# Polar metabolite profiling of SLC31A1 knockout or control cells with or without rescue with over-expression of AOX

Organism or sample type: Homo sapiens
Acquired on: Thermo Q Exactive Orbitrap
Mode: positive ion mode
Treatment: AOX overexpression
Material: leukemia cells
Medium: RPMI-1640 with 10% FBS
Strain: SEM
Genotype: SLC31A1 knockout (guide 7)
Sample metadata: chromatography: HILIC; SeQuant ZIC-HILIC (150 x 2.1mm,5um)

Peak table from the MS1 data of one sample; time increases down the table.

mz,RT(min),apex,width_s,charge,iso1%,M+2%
252.098,2.18,4.9e4,23,-,-,-
212.165,2.20,3.8e5,17,-,-,-
344.226,2.20,2.2e5,29,-,-,-
193.143,2.20,1.8e5,24,-,-,-
842.653,2.20,1.5e5,67,-,-,-
400.242,2.20,1.2e5,27,-,-,-
260.134,2.20,7.5e4,26,-,-,-
506.085,2.20,6.5e4,45,-,-,-
268.960,2.20,6.3e4,6,-,-,-
327.200,2.20,5.8e4,16,-,-,-
223.154,2.20,5.5e4,24,-,-,-
219.057,2.20,5.5e4,38,-,-,-
290.269,2.20,4.9e4,25,-,-,-
485.083,2.20,4.7e4,6,-,-,-
142.123,2.20,4.5e4,12,-,-,-
678.499,2.20,4.3e4,6,-,-,-
222.032,2.23,3.7e5,20,-,-,-
730.569,2.23,1.6e5,61,-,-,-
166.050,2.23,8.9e4,51,-,-,-
167.106,2.23,7.9e4,61,-,-,-
156.138,2.23,7.7e4,87,-,-,-
800.644,2.23,7.6e4,49,-,-,-
165.102,2.23,7.2e4,33,-,-,-
313.967,2.23,6.7e4,6,-,-,-
231.124,2.23,6.4e4,36,-,-,-
240.143,2.23,6.2e4,79,-,-,-
445.051,2.25,3.8e5,14,1,27,-
283.175,2.25,3.5e5,21,1,13,-
427.094,2.25,1.6e5,15,-,-,-
224.029,2.25,1.3e5,14,-,-,-
393.158,2.25,1.3e5,40,-,-,-
302.243,2.25,9.8e4,47,-,-,-
818.636,2.25,9.7e4,26,-,-,-
198.113,2.25,7.3e4,53,-,-,-
846.659,2.25,6.7e4,17,-,-,-
247.088,2.25,5.4e4,47,-,-,-
184.170,2.25,4.9e4,9,-,-,-
198.149,2.28,1.8e5,33,-,-,-
174.149,2.28,1.3e5,30,-,-,-
220.072,2.28,1.0e5,39,-,-,-
232.108,2.28,5.7e4,10,-,-,-
484.035,2.28,5.6e4,9,-,-,-
250.108,2.28,5.1e4,14,-,-,-
802.661,2.28,5.1e4,20,-,-,-
256.175,2.30,3.6e5,32,-,-,-
404.074,2.30,3.4e5,14,-,-,-
816.639,2.30,2.9e5,66,-,-,-
446.991,2.30,2.1e5,12,-,-,-
528.180,2.30,1.9e5,12,-,-,-
261.087,2.30,1.8e5,18,-,-,-
365.007,2.30,1.5e5,11,-,-,-
439.026,2.30,1.4e5,33,-,-,-
461.009,2.30,1.4e5,33,-,-,-
355.171,2.30,9.9e4,35,-,-,-
843.657,2.30,9.8e4,66,-,-,-
367.004,2.30,9.5e4,12,-,-,-
361.050,2.30,8.6e4,32,-,-,-
216.159,2.30,8.5e4,23,-,-,-
370.045,2.30,7.9e4,29,-,-,-
136.076,2.30,7.9e4,30,-,-,-
152.107,2.30,7.8e4,33,-,-,-
196.080,2.30,6.8e4,17,-,-,-
206.092,2.30,6.4e4,45,-,-,-
283.073,2.30,5.4e4,23,-,-,-
871.689,2.30,4.8e4,23,-,-,-
357.087,2.33,1.4e5,44,-,-,-
196.097,2.33,1.2e5,33,-,-,-
870.988,2.33,1.2e5,11,-,-,-
423.150,2.33,1.1e5,39,-,-,-
215.139,2.33,1.1e5,18,-,-,-
421.016,2.33,9.7e4,35,-,-,-
343.038,2.33,8.4e4,35,-,-,-
194.085,2.33,6.0e4,51,-,-,-
369.037,2.33,4.2e4,8,-,-,-
178.097,2.35,1.4e5,39,-,-,-
462.966,2.35,1.0e5,17,-,-,-
241.082,2.38,1.1e5,36,-,-,-
870.687,2.38,9.2e4,48,-,-,-
844.668,2.38,7.0e4,50,-,-,-
803.628,2.38,6.3e4,21,-,-,-
193.134,2.38,5.5e4,47,-,-,-
212.149,2.40,1.9e5,33,-,-,-
398.046,2.40,1.3e5,36,-,-,-
568.990,2.40,9.6e4,27,-,-,-
437.046,2.40,8.0e4,29,-,-,-
409.030,2.40,4.4e4,12,-,-,-
139.123,2.43,9.0e4,51,-,-,-
177.112,2.43,8.0e4,32,-,-,-
158.118,2.43,5.7e4,17,-,-,-
208.016,2.45,1.7e5,20,-,-,-
341.140,2.45,6.2e4,15,-,-,-
124.076,2.45,5.8e4,44,-,-,-
210.013,2.45,5.0e4,18,-,-,-
186.113,2.45,4.6e4,21,-,-,-
216.123,2.48,2.6e5,42,-,-,-
214.107,2.48,1.9e5,30,-,-,-
294.054,2.48,1.3e5,24,-,-,-
355.112,2.48,1.1e5,38,-,-,-
385.069,2.48,7.5e4,26,-,-,-
156.102,2.48,4.1e4,33,-,-,-
114.091,2.50,3.5e5,38,-,-,-
169.133,2.50,1.3e5,39,-,-,-
139.095,2.50,6.0e4,27,-,-,-
376.058,2.50,4.2e4,20,-,-,-
167.088,2.53,9.9e4,23,-,-,-
181.026,2.53,7.0e4,27,-,-,-
167.139,2.53,4.9e4,11,-,-,-
299.003,2.53,4.5e4,15,-,-,-
148.087,2.55,1.6e5,38,-,-,-
213.033,2.55,6.3e4,11,-,-,-
431.035,2.58,3.9e5,33,1,27,-
168.123,2.58,3.6e5,32,-,-,-
133.076,2.58,2.8e5,42,-,-,-
136.063,2.58,2.2e5,29,-,-,-
130.086,2.58,1.7e5,42,-,-,-
332.330,2.58,1.4e5,47,-,-,-
199.097,2.58,1.4e5,36,-,-,-
211.108,2.58,1.1e5,35,-,-,-
167.076,2.58,1.0e5,23,-,-,-
170.100,2.58,1.0e5,38,-,-,-
89.060,2.58,8.9e4,29,-,-,-
129.102,2.58,8.1e4,116,-,-,-
338.097,2.58,7.3e4,50,-,-,-
444.378,2.58,6.6e4,81,-,-,-
425.074,2.58,6.6e4,15,-,-,-
241.154,2.58,5.3e4,41,-,-,-
330.053,2.58,3.8e4,11,-,-,-
868.669,2.58,3.6e4,11,-,-,-
250.118,2.61,3.1e5,57,-,-,-
347.079,2.61,2.0e5,27,-,-,-
227.103,2.61,1.2e5,67,-,-,-
211.045,2.61,1.1e5,32,-,-,-
295.091,2.61,1.1e5,66,-,-,-
405.139,2.61,8.8e4,53,-,-,-
213.123,2.61,6.6e4,45,-,-,-
172.097,2.61,6.6e4,54,-,-,-
125.067,2.61,5.9e4,26,-,-,-
290.268,2.61,4.8e4,27,-,-,-
242.175,2.61,3.9e4,11,-,-,-
299.086,2.63,8.5e4,31,-,-,-
221.092,2.63,5.1e4,12,-,-,-
176.082,2.63,3.7e4,15,-,-,-
283.030,2.66,2.1e5,32,-,-,-
388.056,2.66,1.4e5,20,-,-,-
227.066,2.66,9.1e4,34,-,-,-
421.134,2.66,8.8e4,35,-,-,-
133.086,2.66,8.5e4,50,-,-,-
209.092,2.68,7.0e4,73,-,-,-
197.045,2.68,6.3e4,17,-,-,-
252.106,2.68,6.0e4,15,-,-,-
235.913,2.68,5.3e4,12,-,-,-
111.055,2.71,1.5e5,55,-,-,-
298.096,2.71,1.3e5,27,-,-,-
341.169,2.71,6.7e4,29,-,-,-
349.109,2.71,5.3e4,15,-,-,-
135.055,2.71,5.3e4,38,-,-,-
147.055,2.71,4.2e4,21,-,-,-
524.097,2.73,1.3e5,46,-,-,-
168.079,2.73,1.2e5,27,-,-,-
267.097,2.73,1.2e5,61,-,-,-
322.102,2.73,1.0e5,66,-,-,-
234.077,2.73,8.2e4,45,-,-,-
228.087,2.73,7.3e4,49,-,-,-
391.073,2.73,6.6e4,18,-,-,-
263.102,2.73,6.3e4,21,-,-,-
142.086,2.73,5.5e4,44,-,-,-
251.102,2.76,3.5e5,30,-,-,-
167.094,2.76,2.2e5,39,-,-,-
128.051,2.76,2.1e5,12,-,-,-
278.113,2.76,1.8e5,35,-,-,-
212.055,2.76,1.4e5,29,-,-,-
554.104,2.76,1.1e5,23,-,-,-
369.091,2.76,9.6e4,56,-,-,-
339.081,2.76,9.6e4,30,-,-,-
188.055,2.76,9.6e4,29,-,-,-
229.070,2.76,9.1e4,54,-,-,-
122.079,2.76,8.8e4,30,-,-,-
761.985,2.76,8.2e4,35,-,-,-
365.094,2.76,7.9e4,39,-,-,-
355.063,2.76,6.8e4,12,-,-,-
478.090,2.76,6.6e4,30,-,-,-
166.040,2.76,6.2e4,37,-,-,-
371.107,2.76,6.1e4,32,-,-,-
681.476,2.76,5.7e4,25,-,-,-
179.082,2.76,5.6e4,33,-,-,-
233.915,2.76,5.1e4,8,-,-,-
132.102,2.76,4.0e4,15,-,-,-
196.060,2.78,2.1e5,46,-,-,-
162.103,2.78,1.6e5,27,-,-,-
283.092,2.78,1.1e5,39,-,-,-
384.084,2.78,7.8e4,18,-,-,-
232.108,2.78,7.8e4,36,-,-,-
100.076,2.78,7.6e4,55,-,-,-
341.042,2.78,7.6e4,24,-,-,-
157.170,2.78,7.5e4,64,-,-,-
268.960,2.78,6.8e4,26,-,-,-
181.097,2.78,6.4e4,42,-,-,-
160.097,2.78,6.2e4,41,-,-,-
207.018,2.78,5.7e4,79,-,-,-
146.980,2.81,3.2e5,36,-,-,-
